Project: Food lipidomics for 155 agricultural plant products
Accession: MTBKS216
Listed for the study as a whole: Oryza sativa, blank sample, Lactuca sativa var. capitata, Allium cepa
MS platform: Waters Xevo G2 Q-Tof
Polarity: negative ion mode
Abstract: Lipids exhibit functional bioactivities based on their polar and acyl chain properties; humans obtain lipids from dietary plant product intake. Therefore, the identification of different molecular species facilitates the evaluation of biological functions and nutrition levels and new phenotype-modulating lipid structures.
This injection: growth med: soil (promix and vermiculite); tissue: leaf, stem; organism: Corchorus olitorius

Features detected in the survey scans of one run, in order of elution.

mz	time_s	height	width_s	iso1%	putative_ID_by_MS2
542.460	325	1.7e3	5	-
997.558	325	1.1e3	8	73
543.466	325	1.0e3	3	-
180.840	325	9.6e2	17	-
744.631	325	9.5e2	2	-
100.933	325	1.5e3	5	13
842.595	326	1.8e3	10	73
872.679	326	1.7e3	7	66
672.573	326	9.6e2	2	-
816.654	326	1.6e3	6	66
887.661	327	2.9e3	5	-
984.637	327	1.2e3	5	-
699.595	327	2.0e3	3	55
729.603	327	1.7e3	3	42
826.581	327	1.4e3	5	-
683.605	327	1.3e3	5	28
702.586	327	1.3e3	3	50
824.666	327	9.2e2	5	-
712.609	328	1.3e3	4	69
672.565	328	7.7e2	3	-
860.641	328	3.0e3	4	68
712.620	328	1.5e3	4	-
870.668	328	5.4e3	4	58
682.600	328	3.0e3	5	47
888.660	328	1.8e3	4	-
856.608	328	9.9e2	5	-
671.463	328	9.4e2	7	25
802.564	328	8.5e2	3	-
975.727	328	1.5e3	5	34
804.643	328	1.3e3	2	-
801.594	328	1.3e3	5	73
828.603	328	9.0e2	7	-
811.627	329	6.6e3	5	55
765.620	329	7.0e3	4	50
573.453	329	1.1e3	4	56
974.725	330	1.9e3	5	-
1000.740	330	2.3e3	5	79
559.474	331	6.1e3	5	42	C36H63O4-
867.636	331	2.6e3	4	65
622.478	331	7.7e2	4	42
788.658	331	2.9e3	5	46
919.688	331	2.1e3	4	72
857.685	331	1.5e3	2	-
951.515	331	8.3e2	2	-
810.607	331	7.9e2	5	-
902.697	332	4.3e3	4	57
892.668	332	2.8e3	4	52
856.690	332	1.6e3	3	-
995.581	332	1.2e3	3	-
489.435	332	4.9e3	4	39
1016.679	332	9.6e2	5	-
798.604	333	5.5e3	5	45
489.430	333	4.4e3	7	44
879.631	333	1.6e3	5	47
928.510	334	1.8e3	8	-
879.643	334	1.3e3	9	-
951.546	335	3.1e3	8	58
178.842	335	2.6e3	11	-
937.536	336	1.2e5	7	77
531.444	336	1.5e4	7	39
954.528	336	5.8e3	7	78
1051.514	336	4.3e3	7	95
1423.980	336	3.8e3	4	109
691.430	336	2.6e3	6	47
929.507	336	1.9e3	7	37
975.565	336	1.7e3	9	-
176.843	336	1.6e3	9	-
999.567	336	1.4e3	6	69
976.553	337	2.7e3	9	97
927.510	337	1.8e3	9	-
987.558	337	1.5e3	5	-
1054.518	337	1.4e3	8	-
180.840	337	1.3e3	11	-
938.711	337	1.1e3	4	-
1005.543	338	1.2e3	9	54
197.807	338	1.2e3	9	-
684.616	340	2.0e3	6	-
624.484	340	1.0e3	5	-
701.608	340	8.1e2	5	-
561.490	340	7.0e3	5	37
721.472	340	9.2e2	4	47
881.653	342	9.0e3	6	64
898.643	342	9.4e2	7	-
716.597	342	3.7e3	5	48
680.620	342	3.7e3	5	49
840.604	342	3.3e3	5	44
696.616	342	2.4e3	5	55
871.621	342	1.5e3	7	67
765.642	342	8.6e2	4	-
726.628	343	7.0e3	5	53
743.617	343	5.2e3	5	53
713.613	343	8.4e2	4	-
977.743	343	2.0e3	5	-
559.474	344	3.4e3	4	41
976.739	345	3.2e3	6	-
797.613	345	8.1e2	6	-
100.933	345	1.5e3	12	11
825.616	345	8.6e2	3	53
1031.695	346	9.5e2	5	-
916.712	346	8.9e3	5	60	C51H98NO12-
871.707	346	2.2e3	5	19
933.702	347	5.2e3	6	49
906.683	347	4.9e3	6	60
423.421	347	6.7e3	5	34
1030.689	347	1.7e3	7	-
824.620	347	1.6e3	7	-
968.677	347	1.4e3	5	-
1002.753	349	1.1e3	6	-
812.622	349	2.9e3	6	59
869.653	350	5.3e3	5	-
870.660	350	4.8e3	3	-
814.660	350	1.2e3	6	45
886.647	350	8.8e2	4	-
881.652	350	2.8e3	6	62
545.459	351	8.9e3	5	39
180.842	351	7.8e2	3	-
158.976	353	1.2e3	25	-
1079.739	353	1.6e3	4	70
857.645	353	1.6e3	6	71
718.618	353	1.3e3	3	51
109.041	353	1.0e3	9	-
176.842	353	9.3e2	4	-
745.629	353	2.0e3	2	39
715.622	353	1.2e3	2	-
842.613	353	1.1e3	6	-
682.635	353	8.1e2	4	-
195.814	353	7.8e2	9	-
728.640	354	2.4e3	4	49
698.630	354	1.7e3	4	60
843.615	354	1.1e3	5	-
937.530	354	9.5e2	6	-
800.621	354	9.4e2	4	-
857.655	354	1.6e3	4	-
527.447	356	1.7e3	6	45
669.453	356	1.1e3	15	-
701.613	356	1.1e3	2	-
710.630	357	7.8e3	5	59	C43H84NO6-
740.642	357	1.0e3	5	61
702.600	357	9.2e2	7	-
824.610	358	1.8e3	6	68
898.691	358	1.2e3	4	-
780.602	358	1.2e3	6	45
664.631	358	8.2e2	5	-
883.666	359	1.8e4	6	59
727.620	359	4.0e3	6	41
900.657	359	2.2e3	6	50
701.601	359	1.2e3	4	-
873.637	359	3.8e3	5	57
757.629	359	1.1e3	4	27
601.486	360	3.3e3	5	41
180.841	360	1.2e3	11	-
650.501	361	1.4e3	6	-
816.685	361	8.9e2	4	48
747.493	361	8.8e2	5	-
978.753	361	8.2e2	8	-
587.505	362	6.7e3	5	44
845.651	362	3.9e3	5	-
826.634	363	9.8e3	6	53	PE 42:2, C47H90NO8P [M-H]-
857.655	364	3.0e3	6	49
983.734	364	1.5e3	6	73
517.462	365	3.8e3	6	43
571.471	365	1.4e3	7	32
719.457	366	2.0e3	5	62
622.468	366	1.9e3	5	48
559.473	366	9.7e4	6	41	C36H63O4-
765.611	366	1.1e3	13	48
643.498	366	8.8e2	5	57
1119.952	366	7.8e2	4	56
869.559	368	8.6e3	6	67
712.647	368	5.0e3	6	48
729.635	368	1.8e3	6	57
702.619	368	1.8e3	6	47
589.520	370	3.0e3	7	47
859.667	372	1.3e4	6	55
764.612	372	2.2e3	17	-
724.648	372	1.8e3	5	35
771.649	372	1.2e3	5	41
754.657	373	1.3e3	5	-
611.505	373	8.3e2	5	-
849.635	373	2.3e3	6	57
876.659	373	1.6e3	5	46
744.632	373	9.7e2	5	-
587.504	375	8.4e3	5	46	C38H67O4-
944.742	376	1.5e3	5	72
959.735	376	1.4e3	5	69
934.709	376	1.2e3	5	42
885.683	378	4.4e3	4	68
840.650	378	2.2e3	6	-
876.665	378	9.6e2	2	-
869.558	378	2.6e3	5	63
669.444	378	1.1e3	3	-
875.654	379	1.1e3	6	-
841.650	379	1.1e3	7	-
671.465	379	9.3e2	31	-
197.808	380	8.9e2	6	-
573.490	381	1.7e4	5	45	C37H65O4-
451.452	381	6.4e3	5	32
523.507	382	1.3e3	6	-
828.655	383	1.2e3	6	-
523.514	383	1.1e3	4	-
695.466	385	9.6e2	9	-
669.454	386	1.1e3	11	-
1005.764	386	1.1e3	4	65
738.663	387	2.3e3	4	53
728.642	387	8.9e2	3	-
556.484	387	2.4e3	5	24
755.650	387	1.3e3	2	-
693.456	387	8.3e2	16	-
555.480	388	6.2e3	5	-
671.467	388	1.3e3	20	-
669.446	390	1.2e3	11	-
629.516	390	4.5e3	4	39
873.674	390	8.6e2	2	-
615.537	392	8.6e2	4	-
856.676	392	8.7e2	6	-
197.810	392	8.1e2	3	-
854.667	393	4.2e3	5	57
613.518	394	1.1e3	6	-
624.481	394	7.9e2	5	-
178.842	395	2.9e3	10	-
587.506	396	1.7e5	6	42	C38H67O4-
545.495	396	6.1e3	6	35	C36H65O3-
1176.020	396	5.9e3	5	78
176.844	396	2.0e3	9	-
158.976	396	1.9e3	10	18
685.476	396	1.3e3	6	-
767.356	396	1.2e3	6	64
613.527	396	1.1e3	8	-
748.352	396	1.0e3	6	-
747.488	397	1.1e4	5	55
650.501	397	9.0e3	6	45
671.537	397	4.7e3	6	50
623.479	397	2.0e3	6	-
657.522	397	1.1e3	6	-
733.436	397	8.3e2	6	-
740.677	398	1.3e3	4	52
695.468	398	1.0e3	39	-
887.698	400	1.9e3	5	58
1443.923	403	7.8e2	8	-
669.456	404	1.2e3	7	-
109.040	404	1.4e3	2	-
615.541	405	1.1e3	3	-
671.464	406	1.1e3	4	-
937.529	406	8.2e2	3	-
848.604	407	1.7e3	5	-
880.688	407	9.0e2	2	-
671.470	408	1.2e3	4	-
1446.943	408	1.1e3	2	-
601.523	411	1.2e4	5	42	C39H69O4-
197.810	411	1.0e3	6	-
1446.955	412	1.4e3	13	-
180.840	412	8.6e2	16	-
479.485	413	9.0e3	5	34
195.811	414	7.7e2	9	-
862.620	416	9.1e3	5	71
1445.944	416	2.0e3	12	-
669.457	416	1.0e3	9	-
1445.957	418	1.4e3	4	-
109.040	418	1.4e3	2	-
583.511	419	2.8e3	5	46
693.458	419	1.0e3	2	-
197.805	419	8.3e2	4	-
671.461	420	8.4e2	5	-
882.697	421	3.7e3	5	46
669.451	421	1.1e3	14	-
678.533	424	3.7e3	5	41
775.521	424	3.6e3	4	52
699.569	424	2.0e3	4	-
651.515	424	1.1e3	5	-
615.536	425	6.1e4	5	47	C40H71O4-
1232.068	425	7.8e2	5	-
574.526	426	2.1e3	6	33
573.526	426	6.9e3	5	38
493.504	428	9.6e2	3	-
794.623	429	8.8e2	6	-
195.810	429	7.8e2	5	-
795.628	431	1.1e3	6	62
1447.966	431	3.2e3	14	79
669.453	434	1.3e3	15	-
180.840	434	9.3e2	7	-
1449.974	437	1.2e3	24	-
180.837	437	8.1e2	2	-
695.466	438	9.6e2	16	-
1449.988	439	1.2e3	2	-
1423.977	439	8.0e2	2	-
100.933	440	2.0e3	7	-
587.469	441	2.0e3	4	-
507.516	443	7.9e3	5	41
180.839	444	7.9e2	7	-
670.455	445	9.4e2	5	-
611.544	446	1.5e3	5	-
197.808	447	1.1e3	10	-
195.811	448	9.5e2	10	-
1449.975	449	9.4e2	2	-
643.568	452	6.2e3	5	44
601.559	454	1.9e3	3	35
1449.969	456	7.8e2	5	62
693.453	457	1.3e3	9	-
521.527	457	1.0e3	2	-
671.467	458	2.2e3	13	-
938.537	458	8.7e2	3	-
669.450	459	1.8e3	8	-
180.840	459	7.8e2	18	-
695.468	460	1.4e3	10	-
672.474	460	7.8e2	3	50
176.844	460	1.4e3	10	-
937.531	460	7.8e2	7	-
695.459	461	1.2e3	4	-
195.811	462	8.1e2	4	-
109.040	462	1.1e3	6	-
1450.000	464	8.3e2	1	23
670.450	465	8.0e2	2	-
197.810	467	8.5e2	2	-
669.451	467	1.4e3	26	-
100.933	468	1.3e3	20	-
615.501	470	3.1e3	4	50
671.470	470	1.2e3	11	-
535.547	471	2.5e3	5	44
197.808	472	1.3e3	7	-
747.613	472	8.2e2	3	-
748.618	474	1.1e4	7	49
109.041	478	1.0e3	5	-
158.976	479	1.3e3	10	19
180.838	482	7.8e2	2	-
671.471	483	1.1e3	2	-
197.808	483	9.3e2	6	-
180.841	485	8.6e2	17	-
158.974	487	1.2e3	2	-
693.456	487	8.8e2	10	-
180.838	487	8.5e2	2	-
669.450	489	1.3e3	10	-
695.472	491	9.4e2	3	-
671.465	491	1.5e3	18	-
695.466	493	1.3e3	15	-
693.461	493	9.1e2	2	-
158.976	495	1.4e3	4	-
693.448	495	9.1e2	10	-
197.808	496	8.1e2	12	-
695.461	496	1.1e3	3	-
109.043	496	9.6e2	3	-
195.812	497	8.6e2	3	-
671.473	498	1.2e3	2	-
158.973	498	1.1e3	2	15
643.535	498	9.1e2	2	-
563.579	501	8.6e2	5	-
671.466	501	1.3e3	11	-
195.809	507	8.3e2	2	-
180.841	507	7.8e2	4	-
180.839	510	8.3e2	3	-
695.465	511	1.1e3	20	44
180.840	512	9.5e2	7	-
693.446	513	8.4e2	5	-
669.452	514	1.4e3	27	-
671.466	514	1.3e3	6	-
693.448	517	8.0e2	7	-
937.535	523	8.9e2	3	66
180.841	525	1.0e3	11	-
178.843	525	1.7e3	16	-
180.837	527	1.1e3	2	-
176.843	527	1.2e3	10	-
671.467	528	1.3e3	15	-
697.488	531	9.3e2	3	-
695.467	536	1.2e3	7	-
669.452	536	1.4e3	19	43
671.468	538	1.4e3	12	-
693.455	541	8.0e2	8	-
695.464	543	1.2e3	9	-
158.975	544	1.6e3	9	-
671.463	546	1.2e3	3	-
671.465	549	1.4e3	20	-
669.449	549	1.3e3	8	45
693.449	550	8.8e2	2	-
695.463	551	1.0e3	6	-
694.454	552	9.7e2	2	-
695.473	552	1.1e3	2	-
109.040	553	1.1e3	1	-
695.467	554	1.1e3	25	-
693.453	557	8.1e2	6	-
669.453	559	1.3e3	8	-
178.842	562	1.9e3	76	-
176.846	562	9.6e2	3	-
158.975	563	1.3e3	16	-
109.041	564	9.4e2	9	-
180.839	568	1.1e3	4	-
671.466	571	1.6e3	29	-
180.842	572	7.8e2	1	-
176.843	573	1.7e3	13	-
669.450	573	1.3e3	20	45
197.808	575	8.0e2	4	-
176.844	577	1.3e3	19	-
158.977	577	1.1e3	4	-
180.840	578	1.1e3	14	-
695.468	579	1.0e3	6	-
109.041	579	1.1e3	6	-
158.975	582	1.2e3	12	-
1002.842	585	1.1e3	8	-
1003.846	588	8.5e2	5	48
178.844	588	1.7e3	2	-
669.454	589	1.4e3	14	51
671.467	591	1.5e3	16	-
